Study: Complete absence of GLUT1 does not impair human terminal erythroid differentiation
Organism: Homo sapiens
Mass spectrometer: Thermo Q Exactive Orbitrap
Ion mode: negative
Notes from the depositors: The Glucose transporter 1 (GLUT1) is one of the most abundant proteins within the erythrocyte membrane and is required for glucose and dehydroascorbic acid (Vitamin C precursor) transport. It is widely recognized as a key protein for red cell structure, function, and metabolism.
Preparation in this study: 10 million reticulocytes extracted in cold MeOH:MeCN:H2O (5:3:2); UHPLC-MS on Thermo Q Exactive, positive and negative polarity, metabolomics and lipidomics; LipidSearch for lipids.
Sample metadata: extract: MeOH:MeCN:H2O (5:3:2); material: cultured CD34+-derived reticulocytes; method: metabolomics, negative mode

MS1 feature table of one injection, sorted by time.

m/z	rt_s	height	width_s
925.5194	118	1.1e4	2
697.3560	118	6.6e4	1
315.0577	118	6.3e4	3
608.3203	118	5.6e4	2
719.5343	118	4.9e4	10
425.2576	118	3.8e4	1
832.5104	118	3.3e4	12
666.3624	118	1.8e4	2
736.5241	118	1.4e4	6
830.4980	118	1.3e4	10
795.5495	118	1.3e4	6
482.7558	118	1.3e4	8
279.1593	118	1.2e4	7
820.5640	118	8.0e3	7
895.5069	118	8.0e3	4
165.0182	118	7.1e3	13
365.0879	119	6.3e4	2
295.1547	119	4.1e4	2
305.0668	119	3.8e4	2
267.1138	119	3.1e4	3
229.1803	119	2.6e4	3
680.3776	119	2.3e4	2
706.3925	119	9.4e3	2
129.9743	119	5.5e3	2
160.9343	119	6.7e4	5
192.0656	119	6.0e4	2
364.2492	119	3.9e4	1
481.2993	119	1.6e4	2
636.3519	119	1.2e4	3
172.1049	119	8.0e3	3
193.0861	120	6.8e4	2
650.3673	120	5.4e4	3
277.1441	120	3.7e4	2
297.2433	120	1.3e4	4
648.3513	120	1.2e4	3
237.1492	120	1.1e4	3
161.9343	120	9.5e3	4
185.1535	120	8.8e3	3
892.5184	120	8.6e3	3
229.1439	120	7.7e3	3
390.2760	120	6.3e3	7
238.0944	120	5.5e3	3
141.0155	120	5.5e3	5
830.5911	120	5.7e4	9
788.5462	120	4.7e4	9
271.1909	120	4.6e4	2
786.5307	120	4.3e4	9
789.5497	120	3.9e4	4
299.1859	120	3.4e4	2
357.1224	120	3.2e4	9
824.5441	120	3.1e4	9
193.1587	120	2.9e4	1
720.5380	120	2.8e4	9
281.1752	120	2.8e4	2
890.5032	120	2.8e4	2
279.2327	120	2.7e4	3
132.8664	120	2.7e4	2
437.2671	120	2.4e4	2
299.0264	120	2.4e4	2
790.5959	120	2.4e4	9
860.5428	120	2.4e4	7
311.1172	120	2.4e4	12
733.5503	120	2.3e4	8
796.5470	120	2.3e4	2
447.1707	120	2.3e4	2
678.3985	120	2.2e4	2
429.1797	120	2.2e4	10
376.2256	120	2.1e4	4
219.1751	120	2.1e4	1
314.0783	120	2.0e4	2
213.0549	120	2.0e4	2
864.5745	120	2.0e4	8
206.9961	120	2.0e4	2
833.5143	120	1.9e4	4
267.1601	120	1.8e4	2
764.5791	120	1.7e4	6
134.8636	120	1.6e4	2
842.5906	120	1.5e4	8
848.4851	120	1.5e4	8
763.5686	120	1.5e4	4
792.5550	120	1.4e4	3
788.5812	120	1.4e4	7
949.5254	120	1.4e4	4
784.5121	120	1.3e4	7
315.0752	120	1.2e4	3
745.1390	120	1.1e4	20
951.5393	120	1.1e4	3
162.9125	120	1.1e4	7
819.5946	120	1.0e4	10
872.4928	120	1.0e4	2
936.4690	120	9.7e3	3
816.6119	120	9.0e3	4
875.5114	120	8.6e3	3
759.5650	120	8.3e3	7
422.2584	120	7.4e3	2
405.3036	120	7.4e3	5
347.0934	120	7.0e3	5
152.9945	120	6.9e3	4
417.2311	120	5.8e3	4
307.1548	121	5.5e4	1
